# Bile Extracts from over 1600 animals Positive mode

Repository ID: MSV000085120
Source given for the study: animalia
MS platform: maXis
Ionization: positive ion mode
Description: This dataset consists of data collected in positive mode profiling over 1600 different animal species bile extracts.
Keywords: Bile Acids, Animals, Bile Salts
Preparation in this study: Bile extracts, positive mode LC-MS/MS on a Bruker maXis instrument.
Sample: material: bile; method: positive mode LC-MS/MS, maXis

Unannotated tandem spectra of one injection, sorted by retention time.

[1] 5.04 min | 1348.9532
mz	INTENSITY
414.2981	61.2
415.3017	17.3
416.3057	2.6
432.3088	100.0
433.3125	29.3
434.3156	4.9
450.3196	75.6
451.3231	21.6
452.3268	3.7
899.6350	24.4
900.6389	14.7
901.6441	4.4

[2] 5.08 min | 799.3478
mz	INTENSITY
208.0718	86.9
240.0439	10.4
246.0367	10.2
274.0307	36.6
278.1487	52.8
312.1356	17.9
315.0732	13.8
343.1056	13.3
344.1075	100.0
345.1102	17.7
385.1502	17.3
413.1827	23.6
419.1394	21.2
447.1714	9.8
621.2524	48.6
622.2529	15.6
696.2830	21.4
799.3487	15.1

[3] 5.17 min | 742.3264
mz	INTENSITY
182.0931	26.5
208.0717	48.5
226.0784	38.7
246.0373	24.2
258.0541	40.7
274.0297	57.4
278.1492	23.1
292.0394	49.6
296.1587	38.1
312.1370	22.8
328.1324	26.3
343.1089	17.8
344.1073	100.0
345.1104	18.7
362.1189	62.5
413.1826	22.8
447.1688	19.1
639.2640	29.6

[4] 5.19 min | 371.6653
mz	INTENSITY
149.0230	8.2
180.0760	100.0
181.0772	9.8
182.0857	4.4
208.0722	15.2
212.0587	5.1
226.0831	13.0
226.1200	16.7
254.1116	45.4
255.1127	5.4
258.0533	9.4
292.0431	4.4
300.1070	4.6
300.1554	44.3
301.0961	3.3
301.1608	9.6
355.2613	13.5
356.2845	3.5

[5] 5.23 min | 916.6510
mz	INTENSITY
321.2586	2.1
339.2668	6.2
340.2738	2.2
412.2862	4.4
413.2984	4.9
414.2989	100.0
415.3021	31.2
416.3061	4.9
431.3120	2.6
432.3095	30.0
433.3142	7.0
450.3195	19.2
451.3199	5.8

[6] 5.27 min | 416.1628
mz	INTENSITY
104.0705	8.4
161.1319	4.6
180.0761	26.0
181.0838	8.5
182.0936	19.1
195.0621	4.9
208.0711	100.0
209.0716	13.1
212.0479	6.5
213.0702	6.8
214.0623	5.5
240.0454	8.0
272.0168	9.3
273.0204	4.8
278.0066	7.5
278.1494	5.8
306.0025	30.7
376.0808	8.9

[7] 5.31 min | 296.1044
mz	INTENSITY
125.0146	100.0
126.0192	7.0
127.0119	22.6
129.0676	4.1
138.9961	6.2
141.0086	5.7
144.0918	5.2
151.0310	11.4
154.0779	8.1
163.0305	13.2
165.0115	7.9
165.0429	5.9
179.0629	26.5
181.0592	7.7
189.0480	8.3
191.0422	4.5
207.0560	29.2
209.0524	6.8

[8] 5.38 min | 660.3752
mz	INTENSITY
156.0763	15.0
175.1485	20.2
180.0745	15.8
184.0725	48.6
187.1491	15.1
204.0846	15.8
208.0692	28.1
308.2949	15.8
321.2466	13.9
337.2571	18.5
339.2690	56.6
421.2313	24.7
448.3194	90.2
449.3150	19.6
462.2724	29.3
483.3421	100.0
484.3440	38.7
487.3735	26.3

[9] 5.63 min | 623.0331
mz	INTENSITY
165.0904	31.6
184.0738	6.1
290.9271	5.5
291.9322	4.7
331.9529	15.4
351.9629	7.3
373.9582	4.8
393.9676	21.8
413.9771	11.1
415.9715	24.3
455.9875	17.8
457.9836	5.2
475.9949	24.0
477.9915	37.7
540.0076	100.0
541.0142	11.4
558.0178	27.3
623.0332	90.2

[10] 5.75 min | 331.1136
mz	INTENSITY
123.0359	1.5
149.0245	9.6
150.0230	6.4
151.0305	6.1
152.0340	1.6
159.1181	2.4
193.0526	1.6
201.1562	1.4
207.0564	1.5
227.0250	1.9
236.0718	1.4
238.0732	1.5
275.0547	11.4
276.0412	1.5
303.0863	2.0
328.2709	1.4
331.1136	100.0

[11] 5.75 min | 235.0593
mz	INTENSITY
121.0291	18.0
149.0228	100.0
150.0291	15.3

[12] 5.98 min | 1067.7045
mz	INTENSITY
104.1067	13.0
184.0725	100.0
185.0724	5.4
485.2642	4.0
496.3398	4.0
518.3148	3.1
520.3387	10.6
521.3445	2.9
522.3540	33.9
523.3590	10.8
544.3376	15.0
545.3394	3.9
546.3530	51.3
547.3570	17.3
548.3536	3.4
568.3374	7.6
569.3401	4.3
1067.7056	6.0

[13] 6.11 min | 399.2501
mz	INTENSITY
125.0018	9.6
143.0076	13.4
145.1022	9.3
181.0722	9.2
184.0724	100.0
185.1395	9.3
187.1240	8.5
191.1405	8.0
199.0746	38.1
200.0304	7.8
208.0701	13.4
209.1229	9.0
213.1570	16.5
215.1788	8.4
227.1437	9.8
337.2523	10.4
383.2939	12.6
397.3577	11.4

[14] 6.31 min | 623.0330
mz	INTENSITY
184.0724	60.3
289.9456	8.5
331.1133	12.3
331.9529	11.0
351.9608	9.4
373.9667	6.2
393.9686	22.8
413.9783	12.8
415.9735	19.8
416.9573	6.3
455.9862	19.7
457.9793	6.9
475.9927	26.7
477.9900	38.7
540.0064	100.0
541.0074	16.7
558.0180	34.2
623.0271	92.7

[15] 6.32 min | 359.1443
mz	INTENSITY
149.0219	7.8
150.0145	0.6
150.0268	0.6
151.0266	0.5
155.0712	0.6
184.0739	0.6
245.0726	2.2
247.0200	0.7
303.0812	18.4
304.0857	2.7
359.1439	100.0

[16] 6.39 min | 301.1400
mz	INTENSITY
147.0280	5.5
149.0046	6.6
149.0580	6.7
165.0440	8.9
172.9589	5.2
184.0354	5.8
184.0761	12.9
190.9606	10.7
202.0220	5.8
215.0197	11.3
229.0086	6.9
241.0018	5.5
245.0740	13.3
253.0697	5.4
271.0858	28.4
289.1032	7.2
297.0615	6.5
301.1395	100.0

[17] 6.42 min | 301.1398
mz	INTENSITY
95.0852	9.4
104.1080	42.8
131.0014	13.9
149.0117	11.9
162.9475	9.5
167.0188	11.1
180.9566	7.8
181.0320	6.8
184.0379	9.5
184.0745	100.0
190.9591	34.0
198.9668	10.6
210.9642	8.3
216.9763	22.4
228.9744	22.5
239.9931	7.3
258.0449	7.0
301.1425	18.9

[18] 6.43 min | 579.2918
mz	INTENSITY
104.0666	3.6
116.0727	4.9
144.0977	5.6
173.1029	4.3
175.1113	3.4
184.0743	42.3
185.0721	6.4
245.0837	4.8
283.1104	3.6
301.0454	3.9
301.1395	100.0
302.1444	23.3
319.1405	3.4
319.1584	4.5
339.2972	4.6
359.1310	5.7
360.1545	7.5
544.2066	3.5

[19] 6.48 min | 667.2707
mz	INTENSITY
184.0732	65.5
185.0767	4.0
186.0771	2.6
275.0546	2.1
303.0811	6.7
331.1138	78.0
332.1172	16.4
359.1447	100.0
360.1487	20.1
361.1438	2.2

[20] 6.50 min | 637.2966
mz	INTENSITY
184.0724	9.9
303.0805	3.4
331.1139	2.1
359.1444	100.0
360.1486	20.9
361.1508	2.9

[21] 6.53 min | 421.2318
mz	INTENSITY
95.0854	5.3
124.9962	5.8
145.0975	6.0
146.9813	37.4
147.1196	4.5
159.1187	4.3
184.0725	61.9
185.0720	5.6
203.0422	9.0
221.0552	41.0
293.1371	5.7
308.2209	6.8
309.2549	12.1
321.1419	34.1
359.1466	6.1
383.3063	4.6
419.2761	100.0
421.2338	44.6

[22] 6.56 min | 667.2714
mz	INTENSITY
149.0207	2.4
184.0720	64.9
185.0797	3.5
303.0847	7.1
331.0513	3.8
331.1130	68.3
332.1162	12.4
333.1177	2.8
359.1458	100.0
360.1126	4.6
360.1511	15.6

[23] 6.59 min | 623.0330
mz	INTENSITY
184.0737	22.3
289.9353	5.5
331.9549	11.2
351.9592	10.8
359.1451	5.6
393.9707	19.5
413.9772	13.7
415.9753	14.5
455.9829	18.6
457.9760	5.3
475.9901	15.8
477.9173	5.0
477.9834	37.1
478.9834	6.6
540.0071	100.0
541.0075	13.1
558.0146	33.9
623.0322	76.1

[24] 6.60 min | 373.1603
mz	INTENSITY
135.1136	7.0
149.0253	30.3
155.0698	7.7
162.9843	7.6
163.0376	18.4
180.0520	8.0
180.0734	10.6
184.0719	22.4
187.0843	7.7
208.0725	7.5
218.1210	8.5
245.0814	10.7
278.2847	9.1
283.2700	8.8
303.0314	7.3
303.0848	17.0
317.0844	21.4
373.1596	100.0

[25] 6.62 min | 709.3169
mz	INTENSITY
184.0297	3.4
184.0724	100.0
185.0771	10.4
186.0779	3.6
301.1312	3.3
303.0847	5.5
315.0790	3.2
317.0994	5.4
331.1072	3.0
359.1461	54.4
360.1434	10.7
373.1607	65.3
374.1634	6.0
375.2393	3.7
377.2101	3.4
385.1611	6.4
421.2326	4.0
707.4728	3.7

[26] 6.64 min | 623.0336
mz	INTENSITY
184.0729	18.1
287.9477	6.1
289.9411	7.6
331.1047	6.5
331.9501	12.9
351.9586	6.0
393.9698	16.3
413.9793	12.7
415.9572	12.2
455.9892	18.8
457.9828	10.4
475.9913	19.4
477.9212	5.9
477.9895	31.7
540.0031	100.0
541.0148	9.5
558.0165	29.9
623.0334	75.4

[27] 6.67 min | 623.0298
mz	INTENSITY
184.0744	18.1
289.9451	9.8
290.9220	6.2
331.9517	16.6
351.9615	10.7
359.1396	9.8
360.1483	7.4
393.9716	24.4
413.9772	17.6
415.9742	15.9
455.9853	29.3
475.9900	21.0
477.9888	41.6
478.9976	6.5
540.0066	100.0
541.0110	12.0
558.0174	33.1
623.0309	98.2

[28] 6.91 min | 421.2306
mz	INTENSITY
98.9866	5.5
109.1024	10.9
119.0853	7.4
123.0445	5.1
146.9825	63.3
147.1145	5.1
173.1306	5.4
184.0720	74.8
185.0773	11.9
203.0452	19.7
215.1766	8.6
221.0536	44.9
222.0484	6.2
321.1412	89.6
322.1444	22.1
367.1781	6.9
385.3131	5.3
421.2308	100.0

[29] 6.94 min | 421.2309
mz	INTENSITY
131.0890	7.4
135.1146	7.6
137.0594	18.3
141.0853	8.6
146.9812	72.9
151.0720	10.8
164.9958	8.0
165.0877	7.0
184.0753	56.0
187.1477	6.4
203.0423	23.6
221.0550	49.2
241.1735	9.4
321.1400	84.0
322.1445	12.2
367.1938	23.1
419.2115	6.9
421.2248	100.0

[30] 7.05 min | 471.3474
mz	INTENSITY
125.0110	13.3
140.0276	11.1
143.0746	9.8
170.0989	27.8
171.1075	18.9
184.0738	77.7
206.0739	100.0
207.0785	27.8
208.0704	31.9
332.3269	21.5
388.2723	76.9
389.2779	26.1
390.2727	19.5
419.3465	10.0
454.3231	52.9
455.3282	22.7
456.3258	11.4
471.3492	20.9

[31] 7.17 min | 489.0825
mz	INTENSITY
124.9934	7.1
149.0038	14.8
149.0234	24.5
172.9556	12.6
184.0724	58.4
190.9658	18.4
245.0108	10.9
245.0768	9.3
247.0118	7.9
262.9994	8.0
263.0463	71.8
264.0530	12.3
299.1298	11.5
319.1050	100.0
320.1139	20.4
375.1694	98.6
376.1725	35.0
489.0844	16.7

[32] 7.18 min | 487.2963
mz	INTENSITY
149.0242	9.5
184.0720	50.7
185.0798	5.7
190.9605	4.3
245.0122	5.9
263.0465	54.5
264.0410	6.7
281.0617	4.7
299.1204	5.5
319.0496	9.4
319.1076	100.0
320.1166	20.0
321.1428	5.5
337.1181	5.0
375.1692	79.9
376.1747	18.3
485.3283	4.4
487.3033	7.3

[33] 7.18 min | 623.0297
mz	INTENSITY
184.0743	30.2
289.9410	7.4
331.9525	11.9
351.9567	9.8
353.9474	5.6
373.9571	6.8
393.9685	22.6
413.9787	15.9
415.9720	22.4
433.9793	5.5
455.9870	21.3
475.9871	26.7
477.9914	37.3
540.0067	99.5
541.0120	12.1
558.0159	37.6
559.0138	5.9
623.0329	100.0

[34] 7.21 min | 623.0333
mz	INTENSITY
184.0721	34.7
208.0745	6.9
264.2675	14.9
282.2804	5.9
287.9443	5.7
331.9534	17.6
351.9602	6.8
393.9705	20.4
395.9690	6.8
413.9755	12.6
415.9771	11.7
455.9817	19.7
475.9962	15.9
477.9897	37.2
540.0062	100.0
541.0098	12.1
558.0161	26.0
623.0303	87.8

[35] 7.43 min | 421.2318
mz	INTENSITY
146.9798	46.6
155.0102	4.8
164.9768	4.8
184.0736	36.0
185.0688	5.3
189.1648	5.2
203.0440	22.4
221.0524	57.3
247.0653	4.8
255.0903	7.9
303.1943	5.8
321.0771	6.5
321.1425	96.3
322.1445	10.9
363.2173	5.3
367.1818	7.8
419.2378	6.5
421.2287	100.0

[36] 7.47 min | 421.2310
mz	INTENSITY
123.0400	5.4
125.0043	3.7
135.0838	4.3
141.0872	4.5
146.9809	53.1
147.9882	6.3
184.0724	44.9
203.0460	21.0
221.0537	70.7
222.0625	4.0
277.1231	4.1
292.9752	6.7
303.2098	7.9
304.2029	4.9
321.1397	90.7
322.1422	11.2
351.2172	9.0
421.2307	100.0

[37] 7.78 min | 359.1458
mz	INTENSITY
95.0895	5.5
105.0740	5.5
109.0794	5.6
109.1038	9.6
125.1028	5.8
149.0270	16.3
184.0731	12.5
227.1270	5.6
258.0429	6.8
258.1664	5.8
303.0930	21.9
359.1414	100.0

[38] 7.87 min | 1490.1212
mz	INTENSITY
184.0739	100.0
185.0790	7.3
732.4454	7.1
732.5547	68.2
733.5553	24.0
734.5708	5.4
754.5321	7.2
755.5218	7.2
758.5645	55.6
759.5677	34.0
760.5760	7.2
780.4088	4.2
780.5538	39.3
781.5522	15.9
782.5436	5.4
782.5742	6.8
804.5399	4.0
1490.1345	41.0

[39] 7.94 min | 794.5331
mz	INTENSITY
100.1129	3.0
146.9810	13.1
184.0731	100.0
185.0769	5.4
589.4772	2.4
597.4838	2.1
611.4644	74.9
612.4659	29.4
613.4734	10.1
735.4591	18.1
736.4624	8.7
737.4693	4.9
780.5415	2.1
794.5328	11.2

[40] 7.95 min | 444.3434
mz	INTENSITY
109.0661	1.9
109.1043	1.7
119.0757	1.8
123.1021	1.7
160.1369	1.8
184.0729	12.0
187.1097	1.6
189.1644	2.2
251.0562	1.8
269.2130	2.3
441.3620	2.2
442.3077	2.4
442.3752	3.5
442.4356	3.7
444.3452	100.0

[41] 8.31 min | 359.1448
mz	INTENSITY
107.0832	5.5
129.0732	7.4
130.0671	4.7
133.1005	6.7
149.0291	26.6
149.1336	4.4
169.0995	5.8
171.1072	5.8
181.0877	4.4
184.0694	11.3
187.1149	5.3
201.1570	5.0
203.1754	5.6
212.0633	4.5
303.0845	23.2
304.0762	4.5
359.1487	100.0

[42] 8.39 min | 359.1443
mz	INTENSITY
184.0668	3.9
205.0958	3.8
247.0184	4.2
303.0850	23.6
304.0815	5.9
357.2888	4.7
359.1456	100.0

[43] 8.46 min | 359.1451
mz	INTENSITY
120.0780	5.4
124.9944	9.7
149.0255	13.5
161.1300	6.2
184.0771	9.4
191.0794	5.8
260.2253	6.6
264.1507	5.0
264.2656	5.6
303.0614	10.8
303.0864	30.5
359.1456	100.0

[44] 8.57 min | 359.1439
mz	INTENSITY
149.0193	9.8
155.0785	2.6
195.1520	2.4
226.0438	2.2
242.0740	2.3
258.2007	2.2
289.2317	2.9
303.0795	29.3
304.0913	4.8
334.2446	2.6
357.2649	4.7
357.3137	2.6
359.1440	100.0

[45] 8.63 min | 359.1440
mz	INTENSITY
149.0194	13.9
259.2373	4.0
303.0541	5.3
303.0841	13.9
315.2817	4.2
316.0966	3.8
357.2288	4.8
357.2641	6.2
359.1422	100.0

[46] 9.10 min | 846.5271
mz	INTENSITY
146.9811	100.0
184.0729	58.4
573.4670	14.7
574.4787	7.4
577.5176	16.8
595.4692	52.1
596.4680	13.7
599.4883	19.8
660.5173	7.7
719.4655	51.9
720.4606	17.4
723.4884	27.2
778.5408	82.2
779.5505	36.0
780.5356	13.9
782.4507	6.8
782.5657	59.8
783.5512	6.9

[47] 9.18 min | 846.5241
mz	INTENSITY
146.9809	88.7
184.0744	62.8
185.0785	8.7
573.4756	17.3
574.4899	11.1
577.5227	10.9
595.4688	62.9
596.4720	24.3
599.4884	24.3
719.4655	36.8
720.4689	18.1
723.4916	25.4
778.4279	12.7
778.5356	100.0
779.4720	9.6
779.5380	49.7
780.5406	15.3
782.5464	34.8

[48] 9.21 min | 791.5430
mz	INTENSITY
146.9815	8.8
184.0731	100.0
185.0766	14.4
186.0772	3.4
212.1046	6.5
595.4733	2.8
607.4644	2.9
621.4926	3.4
731.4701	2.6
745.4740	4.0
778.5398	4.0
782.5068	2.4
782.5649	4.7
787.6092	7.5
788.5532	2.8
788.6114	4.6
789.6172	2.3
791.5493	2.4

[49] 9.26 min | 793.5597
mz	INTENSITY
146.9814	55.7
184.0710	100.0
599.4965	25.3
621.4908	17.3
622.4914	12.0
719.4619	8.1
723.4905	10.4
745.4163	10.3
745.4824	30.1
746.4705	12.3
778.4720	8.5
778.5453	14.8
779.5378	12.1
782.4882	11.9
782.5507	28.8
783.5716	15.9
784.5791	9.1
790.5345	9.7

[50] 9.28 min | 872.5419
mz	INTENSITY
146.9807	68.7
184.0679	13.2
465.2264	5.8
599.5060	22.5
600.5037	9.7
601.5024	4.7
621.4893	59.2
622.4943	38.1
623.5007	8.3
745.3754	5.0
745.4734	48.4
746.4802	30.9
804.5486	100.0
805.5023	16.7
805.5588	25.1
806.5347	10.1
806.5783	7.6
807.5947	5.0

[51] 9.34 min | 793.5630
mz	INTENSITY
146.9804	21.2
184.0726	100.0
185.0724	5.6
599.5060	7.1
607.4720	4.8
608.4774	3.8
621.4875	12.2
622.4883	5.8
719.4622	4.6
731.4646	5.7
745.4816	12.9
746.4789	6.9
778.5347	8.7
779.5385	5.0
782.5697	17.6
783.5705	11.8
790.5334	7.4
791.5479	5.9

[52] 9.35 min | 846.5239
mz	INTENSITY
146.9817	100.0
184.0724	45.3
573.4762	9.4
577.4886	7.8
577.5325	6.8
595.3907	9.1
595.4688	56.3
596.4814	25.9
599.5012	30.6
719.3868	9.1
719.4588	30.3
720.4573	17.2
723.4941	26.5
778.5334	59.1
779.5394	29.3
780.5493	15.9
782.5612	47.5
783.5670	13.1

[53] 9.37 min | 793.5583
mz	INTENSITY
146.9824	22.5
184.0725	100.0
185.0722	6.9
595.4720	5.7
599.4963	7.7
607.4618	5.6
621.4860	13.1
622.4784	6.6
731.4608	6.1
732.4605	4.9
745.4744	12.1
746.4792	8.2
778.5370	9.2
782.5684	22.1
783.5691	11.9
784.5776	5.2
790.5401	10.1
791.5467	7.4

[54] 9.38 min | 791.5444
mz	INTENSITY
146.9812	19.6
184.0732	100.0
185.0731	12.2
599.5051	5.5
607.4697	8.0
621.4866	11.1
622.4880	4.8
719.4509	3.5
723.4872	3.9
731.4562	6.2
745.4756	12.7
746.4789	6.4
778.5375	11.7
779.5428	5.3
782.5728	16.0
783.5640	7.7
787.5974	3.6
791.5371	6.7

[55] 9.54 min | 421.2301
mz	INTENSITY
141.0816	5.4
146.9801	79.4
147.9834	5.0
202.9755	4.6
203.0413	21.1
221.0541	76.4
222.0598	7.2
241.1811	7.3
321.1457	83.0
322.1387	12.4
421.2274	100.0

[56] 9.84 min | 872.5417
mz	INTENSITY
146.9814	53.2
184.0741	8.9
313.2740	7.1
489.2341	6.3
599.5012	18.0
600.5032	8.3
621.3723	10.1
621.4814	92.7
622.4905	37.2
623.4830	7.0
745.4772	62.0
746.4893	29.2
747.4913	8.8
804.4121	8.3
804.5526	100.0
805.5560	51.0
806.5159	6.1
806.5583	16.2

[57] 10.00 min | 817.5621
mz	INTENSITY
146.9839	32.8
153.1388	15.7
184.0744	100.0
185.0762	8.8
421.2269	16.2
422.2376	8.8
621.4873	26.1
622.4933	8.3
647.4965	13.0
648.4838	9.4
745.4758	13.9
746.4785	8.8
771.4946	16.6
772.4963	11.8
804.5577	44.0
805.5498	21.9
814.5651	9.1
815.5768	8.4

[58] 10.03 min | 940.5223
mz	INTENSITY
146.9795	40.4
599.4416	5.1
599.5112	12.9
600.5480	4.6
621.2972	6.6
621.4011	16.9
621.4836	63.2
622.4691	31.0
624.4670	5.0
745.4745	49.9
746.4534	19.5
746.4863	21.2
747.4708	5.6
804.4280	20.7
804.5515	100.0
805.4040	5.7
805.5479	40.4
806.5619	13.2

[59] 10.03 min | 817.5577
mz	INTENSITY
146.9807	46.3
153.1306	13.3
184.0744	100.0
185.0775	9.0
421.1971	13.0
421.2269	13.7
621.4833	11.4
622.4974	9.2
647.4908	14.2
648.5155	12.0
745.4788	20.8
755.4576	11.4
761.4448	9.5
771.4893	11.5
804.5518	52.3
805.5594	15.1
814.5332	9.2
817.5524	10.7

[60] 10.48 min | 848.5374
mz	INTENSITY
146.9819	98.3
164.9905	7.4
184.0724	8.8
263.2341	4.7
465.2354	5.2
575.5029	30.1
576.5056	11.7
597.4800	57.7
598.4282	4.7
598.4892	29.0
599.4976	13.4
721.4756	52.3
722.4841	21.1
723.4915	15.4
780.5518	100.0
781.5522	42.0
782.5599	27.6
783.5685	8.8

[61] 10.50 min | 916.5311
mz	INTENSITY
146.9817	86.7
164.9949	8.0
184.0739	25.8
465.2425	10.3
575.5043	16.3
576.5026	23.3
597.4869	58.3
598.4887	17.8
721.3919	14.1
721.4725	63.5
722.4651	27.8
723.4818	17.1
724.4932	9.4
780.3842	10.0
780.5371	100.0
781.5534	73.0
782.5529	32.7
783.5796	13.0

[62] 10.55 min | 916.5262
mz	INTENSITY
146.9822	78.1
164.9981	8.0
184.0743	11.8
575.5090	15.3
577.5161	7.9
597.3637	6.4
597.4799	60.8
598.4865	14.0
599.4804	12.2
721.4754	65.3
722.4792	22.1
723.4902	25.4
780.4653	21.4
780.5481	100.0
781.5571	81.3
782.4471	9.7
782.5608	28.8
783.5717	10.4

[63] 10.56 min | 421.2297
mz	INTENSITY
141.0816	5.0
146.9809	41.9
203.0415	21.2
220.9193	3.8
221.0524	43.3
320.9879	4.0
321.0419	4.8
321.1443	82.2
322.1105	6.1
322.1496	9.1
323.1380	6.2
421.2318	100.0

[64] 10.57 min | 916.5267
mz	INTENSITY
146.9801	95.2
575.4735	17.9
575.5081	10.8
576.5049	9.1
577.5167	9.2
597.3597	9.8
597.4662	37.3
597.4816	41.7
598.4832	27.9
721.4792	48.5
722.4801	17.7
723.4915	14.0
780.4077	10.0
780.5497	100.0
781.5242	39.8
781.5664	40.2
782.5595	36.5
783.5724	8.6

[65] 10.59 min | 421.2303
mz	INTENSITY
141.0810	10.5
146.9823	86.8
156.0205	4.3
203.0428	21.4
221.0537	64.5
321.1397	85.5
322.1385	11.7
421.2254	100.0

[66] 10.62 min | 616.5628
mz	INTENSITY
236.2385	4.4
264.2544	3.0
616.5586	100.0

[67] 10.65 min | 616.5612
mz	INTENSITY
95.0851	2.5
236.2329	4.8
264.2307	2.9
616.5561	100.0

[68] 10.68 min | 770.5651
mz	INTENSITY
146.9813	11.1
184.0724	100.0
185.0743	5.5
575.5034	2.1
597.4814	6.8
598.4891	2.8
721.4745	7.7
722.4623	3.8
754.5291	3.5
755.5421	2.4
758.5680	11.3
759.5730	4.8
760.5839	2.7
766.5278	2.1
767.5249	2.6
770.5627	2.3

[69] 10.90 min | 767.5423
mz	INTENSITY
146.9808	16.1
184.0723	100.0
185.0731	4.3
583.4753	4.1
597.4121	2.1
597.4859	9.3
598.4771	3.1
707.4645	5.2
708.4692	2.2
721.4736	10.0
722.4812	3.8
754.5254	4.6
758.5659	14.1
759.5671	4.4
767.5391	5.0

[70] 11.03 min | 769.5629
mz	INTENSITY
146.9800	12.9
184.0732	100.0
185.0749	5.3
583.4725	2.5
597.4901	8.8
598.4800	2.8
599.5085	3.3
707.4632	2.6
708.4672	2.1
721.4838	9.7
722.4777	4.1
754.5363	2.8
755.5281	2.1
758.5693	14.7
759.5760	5.5
766.5253	3.8
767.5449	3.8

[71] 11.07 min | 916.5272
mz	INTENSITY
146.9803	47.5
575.4918	8.7
576.5070	7.8
597.4792	46.2
598.4767	12.8
599.4977	6.7
721.3695	5.6
721.4767	42.8
722.4069	7.0
722.4920	16.3
723.4614	6.2
780.4108	5.5
780.5496	100.0
781.3936	4.5
781.5444	37.6
782.5592	20.9
783.5599	5.5
850.6580	6.4

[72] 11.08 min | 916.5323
mz	INTENSITY
146.9812	87.4
184.0737	8.8
575.5068	16.9
576.5220	10.4
577.4982	6.8
597.4847	49.7
598.4941	27.5
599.4945	12.6
721.3372	7.3
721.3950	9.2
721.4758	47.1
722.4898	22.4
723.5007	9.1
780.4269	9.9
780.5552	100.0
781.5561	42.1
782.5565	28.5
850.6670	9.0

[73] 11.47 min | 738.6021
mz	INTENSITY
124.9992	2.2
184.0745	45.7
185.0795	9.0
186.0771	10.7
187.0914	2.4
557.4189	2.9
670.4815	5.6
670.6152	100.0
671.4650	3.3
671.5088	4.3
671.6157	49.1
672.4966	3.0
672.5672	4.9
672.6131	10.7
673.6186	2.8
681.2294	2.5
681.4815	2.3

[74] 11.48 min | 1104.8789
mz	INTENSITY
146.9827	2.9
184.0785	2.5
597.4893	2.9
721.4946	7.7
722.4871	6.7
723.4884	2.2
780.3061	2.0
780.3876	6.1
780.5541	100.0
781.3204	2.2
781.5541	50.6
782.4088	2.4
782.5650	16.1
783.5667	5.7
784.5783	2.8
